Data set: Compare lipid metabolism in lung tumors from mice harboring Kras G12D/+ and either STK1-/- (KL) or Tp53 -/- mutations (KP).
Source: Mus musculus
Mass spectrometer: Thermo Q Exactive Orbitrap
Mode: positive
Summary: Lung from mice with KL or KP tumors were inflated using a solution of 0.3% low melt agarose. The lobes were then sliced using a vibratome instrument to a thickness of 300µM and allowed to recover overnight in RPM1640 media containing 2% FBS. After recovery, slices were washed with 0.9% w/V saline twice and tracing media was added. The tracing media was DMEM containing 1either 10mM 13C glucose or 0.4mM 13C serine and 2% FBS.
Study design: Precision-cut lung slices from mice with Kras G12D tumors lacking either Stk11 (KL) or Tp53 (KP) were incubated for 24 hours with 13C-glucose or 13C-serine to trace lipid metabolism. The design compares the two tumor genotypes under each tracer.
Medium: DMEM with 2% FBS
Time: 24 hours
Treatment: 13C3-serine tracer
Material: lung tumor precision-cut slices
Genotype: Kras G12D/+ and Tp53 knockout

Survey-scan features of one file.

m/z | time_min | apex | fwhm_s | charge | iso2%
352.306 | 6.35 | 1.3e6 | 6 | 1 | -
531.269 | 6.35 | 1.0e6 | 5 | - | -
349.181 | 6.35 | 1.0e6 | 7 | 1 | -
539.277 | 6.36 | 2.1e6 | 5 | 1 | 6
509.287 | 6.36 | 1.8e6 | 5 | 1 | -
557.287 | 6.36 | 1.8e6 | 5 | 1 | -
491.277 | 6.36 | 1.7e6 | 5 | 1 | -
630.479 | 6.37 | 3.3e6 | 5 | 1 | 6
610.371 | 6.37 | 1.2e6 | 5 | 1 | -
579.269 | 6.37 | 1.2e6 | 5 | 1 | -
515.277 | 6.37 | 7.7e5 | 6 | 1 | -
393.309 | 6.38 | 7.4e6 | 6 | 1 | -
340.285 | 6.38 | 1.7e6 | 13 | 1 | -
430.375 | 6.38 | 7.7e5 | 6 | 1 | -
530.288 | 6.39 | 1.4e6 | 5 | 1 | -
512.277 | 6.39 | 1.0e6 | 5 | 1 | -
552.270 | 6.39 | 8.4e5 | 5 | 1 | -
400.305 | 6.40 | 9.7e5 | 17 | - | -
322.274 | 6.41 | 7.7e5 | 14 | - | -
406.293 | 6.42 | 2.4e6 | 6 | 1 | -
443.359 | 6.42 | 1.4e6 | 5 | 1 | -
586.452 | 6.42 | 3.8e6 | 5 | 1 | 6
291.253 | 6.43 | 2.5e6 | 5 | 1 | -
446.326 | 6.43 | 1.3e6 | 5 | 1 | -
542.324 | 6.44 | 1.5e6 | 5 | - | -
308.279 | 6.44 | 6.7e5 | 6 | 1 | 35
390.298 | 6.46 | 2.3e6 | 11 | 1 | -
506.264 | 6.46 | 7.7e5 | 5 | - | -
427.364 | 6.47 | 9.5e5 | 9 | 1 | -
422.326 | 6.47 | 8.2e5 | 6 | 1 | -
356.316 | 6.48 | 8.2e5 | 10 | 1 | -
355.284 | 6.48 | 7.4e5 | 37 | - | -
573.303 | 6.49 | 5.2e6 | 5 | 1 | 6
542.426 | 6.49 | 3.6e6 | 5 | 1 | 5
595.285 | 6.49 | 2.8e6 | 6 | 1 | 6
299.306 | 6.49 | 1.2e6 | 9 | 1 | -
655.316 | 6.49 | 9.4e5 | 5 | 1 | -
338.305 | 6.49 | 6.8e5 | 9 | - | -
678.479 | 6.50 | 7.0e5 | 5 | 1 | -
354.336 | 6.51 | 8.0e6 | 5 | 1 | 3
394.329 | 6.51 | 7.2e6 | 6 | 1 | 3
336.326 | 6.51 | 2.7e6 | 5 | 1 | -
276.290 | 6.51 | 2.2e6 | 5 | 1 | -
431.395 | 6.51 | 1.3e6 | 5 | 1 | -
356.246 | 6.51 | 1.0e6 | 5 | 1 | -
638.403 | 6.52 | 1.1e6 | 4 | 1 | 11
501.292 | 6.52 | 9.2e5 | 6 | 1 | -
388.282 | 6.52 | 7.7e5 | 15 | 1 | -
498.282 | 6.53 | 1.3e6 | 6 | 1 | 75
524.298 | 6.55 | 1.6e6 | 6 | 1 | 9
426.261 | 6.55 | 1.5e6 | 5 | 1 | -
498.400 | 6.56 | 3.7e6 | 5 | 1 | 4
634.452 | 6.56 | 9.1e5 | 6 | 1 | -
298.274 | 6.57 | 1.1e6 | 12 | 1 | -
542.324 | 6.59 | 4.6e6 | 5 | 1 | 5
465.405 | 6.59 | 7.3e5 | 6 | 1 | -
408.308 | 6.59 | 6.6e5 | 9 | 1 | -
408.287 | 6.60 | 1.5e6 | 20 | - | -
584.473 | 6.60 | 1.2e6 | 5 | 1 | -
467.277 | 6.61 | 6.3e6 | 5 | 1 | -
485.287 | 6.61 | 5.5e6 | 5 | 1 | 4
429.380 | 6.61 | 4.9e6 | 20 | - | -
313.274 | 6.61 | 4.7e6 | 7 | 1 | -
303.289 | 6.61 | 4.2e6 | 5 | 1 | -
449.266 | 6.61 | 2.8e6 | 5 | 1 | -
383.246 | 6.61 | 2.3e6 | 5 | 1 | 6
405.228 | 6.61 | 1.1e6 | 5 | 1 | -
400.273 | 6.61 | 1.0e6 | 5 | 1 | -
507.269 | 6.62 | 2.9e6 | 5 | 1 | -
320.316 | 6.62 | 2.3e6 | 5 | 1 | -
540.447 | 6.62 | 2.1e6 | 5 | 1 | 6
353.324 | 6.63 | 6.0e6 | 17 | - | -
454.374 | 6.63 | 3.5e6 | 5 | 1 | 4
335.294 | 6.63 | 2.5e6 | 18 | 1 | -
518.324 | 6.63 | 1.6e6 | 7 | 1 | 11
258.243 | 6.63 | 9.2e5 | 5 | 1 | -
372.338 | 6.63 | 8.5e5 | 12 | - | -
433.331 | 6.63 | 7.6e5 | 7 | 1 | -
595.504 | 6.63 | 7.2e5 | 12 | - | -
496.421 | 6.63 | 3.1e6 | 5 | 1 | 4
430.383 | 6.63 | 1.2e6 | 20 | - | -
258.206 | 6.63 | 1.2e6 | 6 | 1 | -
576.378 | 6.63 | 8.9e5 | 5 | 1 | -
488.325 | 6.64 | 4.7e6 | 5 | 1 | 5
364.342 | 6.64 | 4.6e6 | 5 | 1 | -
347.316 | 6.64 | 4.1e6 | 5 | 1 | -
408.368 | 6.64 | 3.5e6 | 5 | 1 | -
452.394 | 6.64 | 3.3e6 | 5 | 1 | -
444.299 | 6.64 | 3.3e6 | 5 | 1 | 5
532.351 | 6.64 | 2.8e6 | 5 | 1 | 5
391.342 | 6.64 | 1.7e6 | 5 | 1 | -
449.254 | 6.64 | 1.4e6 | 5 | 1 | -
590.426 | 6.64 | 9.8e5 | 7 | 1 | -
457.350 | 6.64 | 7.4e5 | 5 | 1 | -
339.289 | 6.65 | 1.9e6 | 7 | 1 | -
493.281 | 6.65 | 8.3e5 | 5 | - | -
500.277 | 6.67 | 3.9e6 | 5 | 1 | 5
581.308 | 6.67 | 2.6e6 | 5 | 1 | 6
386.326 | 6.68 | 2.7e6 | 7 | 1 | -
268.263 | 6.68 | 1.2e6 | 7 | - | -
